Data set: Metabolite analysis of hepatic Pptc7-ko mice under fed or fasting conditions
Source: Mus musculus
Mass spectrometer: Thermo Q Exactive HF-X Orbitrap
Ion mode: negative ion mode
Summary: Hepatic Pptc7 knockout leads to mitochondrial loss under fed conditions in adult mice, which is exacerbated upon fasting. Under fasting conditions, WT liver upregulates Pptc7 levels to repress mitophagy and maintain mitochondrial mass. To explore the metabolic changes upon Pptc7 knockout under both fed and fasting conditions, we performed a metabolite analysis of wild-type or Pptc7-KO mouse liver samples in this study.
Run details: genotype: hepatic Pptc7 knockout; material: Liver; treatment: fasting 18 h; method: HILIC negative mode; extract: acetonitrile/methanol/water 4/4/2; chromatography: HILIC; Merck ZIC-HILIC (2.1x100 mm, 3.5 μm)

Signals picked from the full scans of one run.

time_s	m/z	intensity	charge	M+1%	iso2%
656	372.0520	8.5e5	-	-	-
656	346.3999	8.0e5	-	-	-
656	409.0512	7.9e5	-	-	-
656	344.1420	6.9e5	-	-	-
657	78.9580	5.9e6	-	-	-
657	134.0462	4.1e6	-	-	-
657	345.7183	1.4e6	-	-	-
657	258.0384	2.7e6	-	-	-
657	346.4825	9.4e5	-	-	-
657	171.0058	7.1e5	-	-	-
658	350.0917	3.5e6	-	-	-
658	352.0710	2.5e6	-	-	-
658	208.9846	1.7e6	-	-	-
658	167.0125	9.0e5	-	-	-
658	126.0023	7.1e5	-	-	-
658	135.0290	4.6e6	-	-	-
658	445.9811	4.5e6	1	24	-
658	698.1613	3.7e6	1	26	-
658	554.1368	3.3e6	1	21	-
658	165.0398	1.4e6	-	-	-
658	267.0544	8.7e5	-	-	-
658	523.9586	7.8e5	-	-	-
658	341.0913	7.7e5	-	-	-
659	88.0395	4.4e6	-	-	-
659	175.0354	4.1e6	-	-	-
659	419.0137	2.9e6	2	34	-
659	621.0383	2.8e6	-	-	-
659	520.0213	2.7e6	1	23	-
659	343.0214	1.9e6	2	28	-
659	287.1363	1.9e6	-	-	-
659	135.0176	1.8e6	-	-	-
659	310.0153	1.6e6	-	-	-
659	314.9656	9.2e5	-	-	-
659	215.1147	8.5e5	-	-	-
659	208.0281	7.6e5	-	-	-
659	321.1303	7.3e5	-	-	-
659	402.9951	7.2e5	-	-	-
660	120.9705	4.3e6	-	-	-
660	173.0562	3.7e6	1	9	-
660	579.9882	1.8e6	-	-	-
660	597.9992	1.7e6	1	23	-
660	91.0292	1.3e6	-	-	-
660	687.0513	1.2e6	1	22	-
660	675.9764	9.1e5	-	-	-
660	313.9310	2.5e6	-	-	-
660	210.9312	2.3e6	-	-	-
660	132.9140	2.0e6	-	-	-
660	458.0024	1.5e6	2	42	-
660	133.1116	1.4e6	-	-	-
660	306.0657	1.1e6	-	-	-
660	286.9121	1.0e6	-	-	-
660	236.9530	8.8e5	-	-	-
660	130.9565	8.7e5	-	-	-
660	154.8758	8.5e5	-	-	-
660	132.9867	7.2e5	-	-	-
660	155.1247	7.0e5	-	-	-
660	314.9295	6.8e5	-	-	-
660	237.9502	6.5e5	-	-	-
660	401.0158	6.5e5	-	-	-
661	331.1261	6.2e6	1	10	-
661	370.8688	6.2e6	1	22	18
661	208.9342	5.7e6	-	-	-
661	146.9652	1.9e6	-	-	-
661	430.8356	1.2e6	-	-	-
661	396.8651	9.5e5	1	33	-
661	474.8429	8.0e5	-	-	-
661	313.1154	7.8e5	-	-	-
661	414.8762	7.0e5	-	-	-
661	116.9277	6.0e6	-	-	-
661	272.8833	5.0e6	-	-	-
661	293.8912	2.5e6	-	-	-
661	264.1089	1.2e6	-	-	-
661	467.0910	1.1e6	-	-	-
661	273.8832	9.6e5	-	-	-
661	117.9278	7.3e5	-	-	-
661	324.0936	6.4e5	-	-	-
662	195.9054	6.2e6	1	8	4
662	348.9027	5.6e6	1	15	17
662	234.9214	5.2e6	-	-	-
662	336.8987	4.8e6	1	25	17
662	236.9877	3.6e6	-	-	-
662	304.1151	3.2e6	1	14	-
662	260.9837	3.1e6	-	-	-
662	183.0058	2.8e6	-	-	-
662	311.9018	2.8e6	-	-	-
662	444.0232	2.4e6	-	-	-
662	449.0658	2.3e6	-	-	-
662	312.8989	2.1e6	-	-	-
662	272.9219	2.1e6	-	-	-
662	196.9029	2.0e6	-	-	-
662	192.9109	2.0e6	-	-	-
662	134.8938	1.9e6	-	-	-
662	294.8881	1.9e6	-	-	-
662	271.9248	1.7e6	1	17	-
662	174.0514	1.3e6	-	-	-
662	293.9454	1.3e6	-	-	-
662	335.9023	1.2e6	-	-	-
662	226.5181	1.2e6	-	-	-
662	235.9914	1.0e6	-	-	-
662	274.8804	8.4e5	-	-	-
